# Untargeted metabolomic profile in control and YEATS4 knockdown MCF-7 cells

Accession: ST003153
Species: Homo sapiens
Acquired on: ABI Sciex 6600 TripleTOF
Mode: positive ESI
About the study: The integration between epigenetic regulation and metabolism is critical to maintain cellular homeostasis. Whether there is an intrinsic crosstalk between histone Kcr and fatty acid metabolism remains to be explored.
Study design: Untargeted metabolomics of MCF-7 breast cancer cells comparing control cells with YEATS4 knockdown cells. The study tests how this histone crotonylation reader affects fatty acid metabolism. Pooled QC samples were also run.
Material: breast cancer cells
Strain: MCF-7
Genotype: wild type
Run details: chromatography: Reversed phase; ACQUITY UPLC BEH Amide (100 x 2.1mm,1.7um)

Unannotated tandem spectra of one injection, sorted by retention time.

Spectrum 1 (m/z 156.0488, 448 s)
110.0749[100]
83.0644[70]
93.0475[35]
82.0544[15]
81.0480[11]
95.0633[10]
56.0515[10]
58.0674[9]
68.0512[4]

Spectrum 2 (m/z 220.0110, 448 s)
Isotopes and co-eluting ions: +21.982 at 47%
110.0749[100]
93.0462[66]
44.0525[50]
82.0531[32]
83.0632[32]
84.0511[13]
95.0633[13]
111.0576[13]
203.2384[13]
56.0536[6]
58.0620[6]
68.0465[6]
74.0523[6]
81.0454[6]
98.0280[6]
99.9773[6]
118.0680[6]
125.9072[6]
136.1183[6]
136.9361[6]
142.0381[6]
148.0686[6]
182.8236[6]
143.8157[5]
147.0494[5]
150.9555[5]
151.8668[5]
152.9495[5]
153.1494[5]
153.9313[5]
154.1127[5]
156.0676[5]
157.0823[5]
158.9567[5]
160.9795[5]
161.9581[5]

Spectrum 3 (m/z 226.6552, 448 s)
84.0820[100]
70.0669[24]
129.1064[10]
71.0692[5]
83.0299[5]
84.9891[5]
88.1138[5]
96.0786[5]
98.0308[5]
101.1117[5]
104.9776[5]
110.0646[5]
113.0391[5]
118.0268[5]
153.0572[5]
159.1269[5]
168.1417[5]
168.8587[5]
178.0063[5]
192.9711[5]
209.1897[5]
140.8214[4]
141.0984[4]
142.0231[4]
147.1227[4]
147.8327[4]
149.1530[4]
149.9987[4]
152.0730[4]
152.8660[4]
153.8860[4]
154.1615[4]
156.0571[4]
157.1405[4]
158.0755[4]
160.0181[4]

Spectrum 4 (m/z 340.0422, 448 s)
131.0475[100]
262.9530[74]
86.0978[59]
181.0701[44]
113.0361[30]
130.0519[30]
136.0708[30]
145.0639[30]
155.0878[30]
185.0862[30]
193.0336[30]
199.0785[30]
322.0280[30]
40.9714[15]
107.9955[15]
112.0462[15]
120.9224[15]
123.0644[15]
129.8260[15]
141.1284[15]
143.9320[15]
149.8954[15]
163.0779[15]
167.0265[15]
167.1464[15]
174.0090[15]
182.0662[15]
190.0790[15]
193.1625[15]
196.9585[15]
197.0611[15]
201.9961[15]
202.2158[15]
206.9759[15]
211.0435[15]
218.9208[15]

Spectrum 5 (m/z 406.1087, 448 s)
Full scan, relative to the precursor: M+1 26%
181.0701[100]
331.0790[100]
84.0511[67]
86.0991[67]
99.0576[67]
156.0782[67]
285.0651[67]
313.0726[67]
58.0663[33]
110.0690[33]
132.0113[33]
136.0724[33]
146.0694[33]
155.0843[33]
163.0294[33]
174.9669[33]
194.1031[33]
225.1317[33]
231.9964[33]
234.9512[33]
235.7641[33]
238.0700[33]
250.1035[33]
254.2747[33]
257.0972[33]
257.9993[33]
262.9461[33]
267.0366[33]
279.0934[33]
291.8773[33]
291.9830[33]
300.1562[33]
303.0876[33]
304.8223[33]
306.0504[33]
308.3288[33]

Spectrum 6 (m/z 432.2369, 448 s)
432.2317[100]
232.1035[17]
300.1879[17]
387.1754[17]
46.0493[8]
70.0681[8]
79.1150[8]
89.0582[8]
98.0308[8]
127.0563[8]
133.0921[8]
144.0754[8]
145.0673[8]
163.0994[8]
163.9801[8]
170.0423[8]
172.1158[8]
173.0666[8]
204.2413[8]
214.8086[8]
215.1177[8]
228.0681[8]
249.3018[8]
269.1444[8]
272.1547[8]
276.1407[8]
277.1294[8]
286.9403[8]
294.1651[8]
298.1509[8]
312.1557[8]
317.2091[8]
330.3277[8]
345.1518[8]
346.0035[8]
356.0908[8]

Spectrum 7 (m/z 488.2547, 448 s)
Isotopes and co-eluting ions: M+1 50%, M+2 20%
373.2224[100]
185.0957[67]
213.0901[67]
347.0395[67]
470.2477[67]
471.2295[67]
486.7463[67]
126.0555[33]
127.0293[33]
136.0691[33]
145.8130[33]
155.0755[33]
156.0413[33]
161.1418[33]
169.0011[33]
170.1706[33]
181.0323[33]
184.0647[33]
199.1102[33]
203.1081[33]
211.7894[33]
215.1424[33]
216.1144[33]
225.2414[33]
227.1161[33]
244.1056[33]
244.9055[33]
258.1687[33]
262.1924[33]
267.9422[33]
299.7473[33]
309.8607[33]
325.0514[33]
329.1818[33]
342.1011[33]
343.1859[33]

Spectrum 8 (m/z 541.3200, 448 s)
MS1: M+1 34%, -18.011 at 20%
541.3181[100]
70.0716[67]
227.9217[67]
292.7712[67]
44.0469[33]
57.0778[33]
63.0022[33]
84.0407[33]
86.9370[33]
136.0708[33]
152.9703[33]
153.0990[33]
155.0055[33]
175.0152[33]
175.9479[33]
184.0685[33]
227.1140[33]
250.2168[33]
277.0803[33]
280.9655[33]
282.8957[33]
301.1822[33]
315.2123[33]
350.2119[33]
360.1252[33]
361.9544[33]
373.2142[33]
383.2091[33]
383.4622[33]
384.8036[33]
386.0176[33]
393.8880[33]
394.1056[33]
412.1237[33]
420.1999[33]
428.0519[33]

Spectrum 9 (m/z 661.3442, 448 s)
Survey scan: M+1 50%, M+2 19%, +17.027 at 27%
661.3464[100]
496.2584[22]
129.1080[15]
195.1776[15]
386.2164[15]
487.3108[15]
610.7084[15]
635.0278[15]
131.1344[7]
136.0708[7]
147.0630[7]
148.1062[7]
153.1407[7]
161.8902[7]
165.0725[7]
171.1694[7]
192.9516[7]
237.2142[7]
240.1062[7]
258.0309[7]
267.8433[7]
268.9969[7]
276.1360[7]
312.1309[7]
315.2148[7]
322.0583[7]
333.1023[7]
353.9168[7]
363.7856[7]
364.0296[7]
369.1393[7]
436.9339[7]
439.9384[7]
445.1743[7]
450.0207[7]
465.9574[7]

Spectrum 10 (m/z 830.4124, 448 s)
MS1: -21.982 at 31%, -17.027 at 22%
830.4024[100]
455.2411[35]
602.3153[35]
661.3500[35]
791.4808[35]
794.2034[35]
164.1331[17]
169.0980[17]
184.9389[17]
196.2077[17]
206.0590[17]
211.8303[17]
214.0410[17]
219.1351[17]
265.2117[17]
276.9423[17]
280.7912[17]
285.9627[17]
296.2877[17]
397.8839[17]
409.1193[17]
424.2080[17]
427.2353[17]
441.9717[17]
445.7586[17]
447.2553[17]
451.5007[17]
473.2299[17]
515.5779[17]
522.8600[17]
523.4611[17]
534.0023[17]
542.7053[17]
561.4008[17]
567.7521[17]
584.2996[17]

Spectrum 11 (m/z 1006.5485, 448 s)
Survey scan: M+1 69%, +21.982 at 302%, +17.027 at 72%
1006.5596[100]
620.0096[31]
773.4136[31]
799.0267[31]
831.9299[31]
199.1915[15]
223.0196[15]
238.1546[15]
251.9293[15]
270.2476[15]
279.8452[15]
295.3184[15]
304.8395[15]
312.2948[15]
330.9180[15]
344.7003[15]
346.0061[15]
347.2908[15]
348.0901[15]
348.8667[15]
353.0502[15]
395.9268[15]
424.2977[15]
424.9696[15]
430.9004[15]
432.3105[15]
442.7284[15]
453.1685[15]
457.4989[15]
468.2111[15]
490.8695[15]
495.5261[15]
505.7172[15]
513.3020[15]
525.8207[15]
531.7508[15]

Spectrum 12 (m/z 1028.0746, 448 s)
136.0839[100]
614.3326[100]
651.0610[100]
755.9876[100]
888.4615[100]
968.1598[100]
1006.5284[100]
1010.2548[100]
1028.0798[100]
195.9972[50]
207.1397[50]
214.1109[50]
223.0511[50]
238.9143[50]
270.1760[50]
277.0803[50]
361.1982[50]
389.1995[50]
394.2144[50]
400.6865[50]
475.9731[50]
482.0973[50]
486.2162[50]
494.2724[50]
529.1323[50]
684.2159[50]
694.9034[50]
700.3488[50]
711.3560[50]
712.3834[50]
728.3347[50]
742.3705[50]
743.3281[50]
810.3647[50]
811.4532[50]
831.6989[50]

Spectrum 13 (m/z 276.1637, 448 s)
84.0820[100]
136.9377[60]
82.0684[40]
130.0919[40]
167.1246[40]
234.1936[40]
44.0422[20]
56.0378[20]
65.0759[20]
96.0208[20]
98.9863[20]
128.0785[20]
129.1064[20]
138.8604[20]
142.0482[20]
173.0981[20]
174.1146[20]
183.0707[20]
189.0979[20]
197.9360[20]
213.0388[20]
214.1150[20]
233.2289[20]
234.9168[20]
246.2931[20]
252.3176[20]
254.0551[20]
173.9534[17]
174.8442[17]
175.1305[17]
176.0878[17]
177.0327[17]
179.0241[17]
179.8091[17]
179.9410[17]
182.9148[17]

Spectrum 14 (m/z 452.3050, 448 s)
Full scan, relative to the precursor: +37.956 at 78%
136.0626[100]
84.0846[88]
130.0567[35]
182.0908[35]
255.1135[35]
85.0850[18]
113.0257[18]
135.9446[18]
140.0170[18]
248.1293[18]
252.1346[18]
256.9034[18]
262.2492[18]
268.2298[18]
271.7143[18]
272.1523[18]
275.3286[18]
292.2039[18]
305.0775[18]
307.9982[18]
323.1109[18]
331.1839[18]
332.1744[18]
351.1067[18]
370.3852[18]
390.1927[18]
391.9074[18]
406.0522[18]
419.0368[18]
435.1613[18]
323.7225[15]
325.6801[15]
326.2332[15]
327.0409[15]
327.9285[15]
328.1779[15]

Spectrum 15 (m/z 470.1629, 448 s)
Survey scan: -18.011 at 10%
84.0846[100]
208.0692[52]
238.0765[26]
386.1225[22]
130.0551[13]
179.0523[13]
256.0909[13]
434.1329[13]
226.0838[10]
243.0572[10]
291.0759[10]
85.0759[6]
97.0329[6]
162.0261[6]
170.0368[6]
186.0204[6]
209.1348[6]
233.0723[6]
245.0705[6]
247.0767[6]
269.0798[6]
274.0987[6]
289.0510[6]
311.0840[6]
337.2421[6]
355.2347[6]
359.2084[6]
416.1190[6]
452.1549[6]

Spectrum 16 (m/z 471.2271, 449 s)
72.0822[100]
225.0959[30]
84.0820[24]
85.0876[24]
374.1705[24]
208.0692[18]
238.0830[18]
273.1177[18]
387.1146[18]
435.1789[18]
126.0555[12]
130.0615[12]
204.0867[12]
270.0721[12]
291.1383[12]
325.2212[12]
364.1958[12]
372.2402[12]
131.0571[6]
136.0642[6]
140.0320[6]
145.1503[6]
154.0325[6]
186.0261[6]
187.0069[6]
188.0770[6]
209.0799[6]
211.0945[6]
227.1183[6]
237.1017[6]
255.1158[6]
256.0976[6]
257.0904[6]
258.9573[6]
259.1066[6]
324.1778[6]

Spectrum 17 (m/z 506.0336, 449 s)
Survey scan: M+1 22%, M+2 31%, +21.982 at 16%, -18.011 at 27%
136.0658[100]
70.0657[26]
152.0661[13]
270.0258[13]
306.1462[13]
365.0814[13]
408.0341[13]
471.2906[13]
488.0215[13]
72.0858[7]
111.0947[7]
153.0729[7]
184.0818[7]
184.9542[7]
190.0712[7]
193.0570[7]
209.0576[7]
225.1001[7]
239.1272[7]
239.7470[7]
244.1517[7]
247.0480[7]
258.3245[7]
265.2368[7]
267.0435[7]
330.0621[7]
330.9665[7]
333.1484[7]
351.1436[7]
361.0433[7]
368.1248[7]
369.7795[7]
384.0293[7]
386.0204[7]
388.3128[7]
398.2400[7]

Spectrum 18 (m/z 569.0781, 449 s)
428.0636[100]
136.0724[33]
177.0383[25]
348.0901[25]
551.1619[25]
231.0513[17]
308.1141[17]
422.1092[17]
440.1064[17]
47.0436[8]
102.9215[8]
104.0595[8]
108.9513[8]
127.0642[8]
130.8223[8]
139.9921[8]
148.1524[8]
155.0493[8]
178.0439[8]
184.0780[8]
188.1290[8]
232.0500[8]
240.8210[8]
243.0462[8]
244.0573[8]
245.0727[8]
261.8352[8]
262.0945[8]
265.0446[8]
271.0175[8]
274.1475[8]
289.7898[8]
307.0543[8]
335.7546[8]
358.2847[8]
367.8525[8]

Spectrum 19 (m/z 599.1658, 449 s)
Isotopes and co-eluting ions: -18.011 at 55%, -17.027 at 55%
524.1462[100]
428.0636[67]
508.1315[67]
51.9046[33]
97.0315[33]
106.0155[33]
116.0382[33]
136.0363[33]
152.0574[33]
178.0401[33]
211.0374[33]
219.9430[33]
225.1086[33]
227.0441[33]
227.9514[33]
231.0726[33]
232.0136[33]
245.0617[33]
250.0524[33]
267.0940[33]
292.0646[33]
355.0891[33]
380.4108[33]
380.8138[33]
384.9111[33]
389.6848[33]
395.0715[33]
405.0192[33]
422.0947[33]
452.1041[33]
456.2823[33]
462.9468[33]
466.0059[33]
470.1045[33]
481.0302[33]
490.4741[33]

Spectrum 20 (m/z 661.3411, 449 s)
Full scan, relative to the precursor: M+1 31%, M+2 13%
661.3500[100]
123.0535[40]
404.2304[40]
428.0490[40]
81.0885[20]
103.9936[20]
119.1471[20]
129.1128[20]
136.0806[20]
138.1392[20]
139.8176[20]
150.0555[20]
151.8755[20]
153.1929[20]
179.7827[20]
181.8937[20]
184.1791[20]
209.9119[20]
235.0977[20]
275.1281[20]
299.1734[20]
347.6602[20]
353.7952[20]
386.2109[20]
406.9759[20]
415.0590[20]
426.2018[20]
445.0646[20]
458.1514[20]
465.6905[20]
470.7507[20]
541.6124[20]
557.5050[20]
568.1340[20]
568.3015[20]
584.4728[20]

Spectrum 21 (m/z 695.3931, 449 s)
135.1494[100]
318.1484[100]
428.0636[100]
661.3319[100]
86.0809[50]
120.0662[50]
126.9090[50]
128.0817[50]
159.8741[50]
179.2216[50]
185.9552[50]
202.8459[50]
243.0112[50]
260.9945[50]
313.7718[50]
345.0865[50]
348.0586[50]
356.3083[50]
386.3600[50]
392.2052[50]
398.3325[50]
431.0375[50]
445.9011[50]
464.2207[50]
470.8818[50]
514.0250[50]
517.2258[50]
519.7795[50]
525.9270[50]
534.6455[50]
562.3536[50]
576.9105[50]
597.2386[50]
668.8416[50]
671.3882[50]
677.3223[50]

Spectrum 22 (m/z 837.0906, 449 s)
348.0796[100]
837.0981[80]
232.0928[40]
57.0067[20]
70.0716[20]
84.9787[20]
124.9801[20]
136.0691[20]
149.0775[20]
169.0267[20]
174.1814[20]
176.9878[20]
304.1136[20]
308.2079[20]
330.1795[20]
349.2710[20]
370.0931[20]
376.2776[20]
379.0388[20]
428.0461[20]
490.0105[20]
505.5086[20]
535.3379[20]
540.2134[20]
571.7339[20]
576.2559[20]
583.1892[20]
586.6935[20]
634.4755[20]
636.2361[20]
638.5565[20]
661.1332[20]
661.2524[20]
685.3450[20]
690.2064[20]
696.0115[20]

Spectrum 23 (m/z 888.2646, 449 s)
888.2563[100]
837.1346[67]
178.9620[33]
224.1965[33]
231.8167[33]
240.1236[33]
253.1621[33]
284.3323[33]
308.1018[33]
339.8823[33]
348.0875[33]
350.1777[33]
356.1996[33]
375.7435[33]
381.2061[33]
424.6568[33]
426.7765[33]
451.2708[33]
454.5098[33]
455.2711[33]
456.2522[33]
462.6656[33]
475.0783[33]
494.2224[33]
520.7444[33]
536.1316[33]
555.2773[33]
557.3192[33]
578.0486[33]
602.2739[33]
699.3413[33]
704.8675[33]
717.3094[33]
762.1867[33]
765.1461[33]
770.4188[33]

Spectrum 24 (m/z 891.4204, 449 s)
891.4214[100]
888.0050[75]
233.1281[50]
888.2689[50]
888.5286[50]
70.0657[25]
136.0855[25]
137.1730[25]
188.2331[25]
199.0408[25]
202.0640[25]
204.0887[25]
230.7459[25]
234.1097[25]
252.8089[25]
341.2439[25]
430.1305[25]
468.2810[25]
495.1226[25]
546.6412[25]
556.3110[25]
610.4167[25]
625.3085[25]
629.3071[25]
681.5424[25]
718.9628[25]
722.7133[25]
723.1970[25]
743.0791[25]
753.5745[25]
755.3772[25]
784.9469[25]
788.0961[25]
793.4708[25]
797.0338[25]
836.4151[25]

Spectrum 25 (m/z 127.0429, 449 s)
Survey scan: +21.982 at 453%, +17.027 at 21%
43.0195[100]
44.0497[100]
64.0494[100]
68.0546[100]
70.9756[100]
84.0884[100]
85.0499[100]
96.9733[100]
120.0415[100]
41.0182[86]
42.0042[86]
42.9163[86]
44.9958[86]
49.0748[86]
50.9803[86]
52.9251[86]
54.0134[86]
54.9428[86]
57.0544[86]
60.0557[86]
64.9988[86]
65.9849[86]
70.1045[86]
71.9021[86]
74.0825[86]
74.9474[86]
81.0125[86]
81.8978[86]
82.0607[86]
85.8632[86]
86.0977[86]
88.0596[86]
92.0200[86]
93.0461[86]
95.8968[86]
98.8590[86]

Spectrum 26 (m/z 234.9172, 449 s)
123.0612[100]
124.0595[69]
84.0819[32]
56.0525[24]
107.0366[15]
118.9262[15]
41.0380[10]
70.0645[10]
80.0477[10]
88.0385[10]
136.9343[10]
57.0300[5]
58.0641[5]
72.8886[5]
81.0542[5]
83.0375[5]
85.0538[5]
89.0621[5]
101.0608[5]
102.0521[5]
106.0357[5]
108.0918[5]
112.0431[5]
113.0465[5]
114.0604[5]
130.0486[5]
132.0661[5]
148.0873[5]
151.0780[5]
156.0728[5]
161.0810[5]
162.0797[5]
165.0525[5]
166.0887[5]
174.0607[5]
179.0935[5]

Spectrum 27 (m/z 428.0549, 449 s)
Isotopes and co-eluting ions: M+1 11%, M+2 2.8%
136.0674[100]
348.0846[12]

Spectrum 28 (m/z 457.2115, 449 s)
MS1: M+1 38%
136.0658[100]
348.0898[22]
457.2130[16]
360.1570[9]
70.0657[6]
261.0261[6]

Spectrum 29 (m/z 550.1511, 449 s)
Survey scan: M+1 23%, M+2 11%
177.0381[100]
421.0989[92]
475.1086[47]
231.0532[44]
243.0526[25]
275.0323[24]
245.0659[22]
306.0846[17]
318.0680[14]
550.1524[13]
271.0312[11]
136.0461[10]
211.0760[8]
235.0265[7]
288.0744[7]
346.0660[7]
130.0534[6]
131.0506[4]
140.0203[4]
193.0725[4]
215.0577[4]

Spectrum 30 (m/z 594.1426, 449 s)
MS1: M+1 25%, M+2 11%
421.1046[100]
177.0344[84]
231.0468[75]
243.0526[72]
475.1116[54]
211.0780[29]
245.0681[23]
271.0312[19]
275.0253[19]
288.0792[19]
318.0655[19]
550.1491[19]
306.0821[14]
465.0959[14]
170.0385[9]
193.0647[9]
215.0701[9]
235.0286[9]
289.0651[9]
412.0778[9]
487.1212[9]
519.1033[9]
87.0825[5]
161.9205[5]
179.0521[5]
186.0835[5]
197.0451[5]
227.0440[5]
265.0467[5]
299.9442[5]
313.3684[5]
325.9309[5]
372.0691[5]
375.0951[5]
434.0536[5]
441.1534[5]
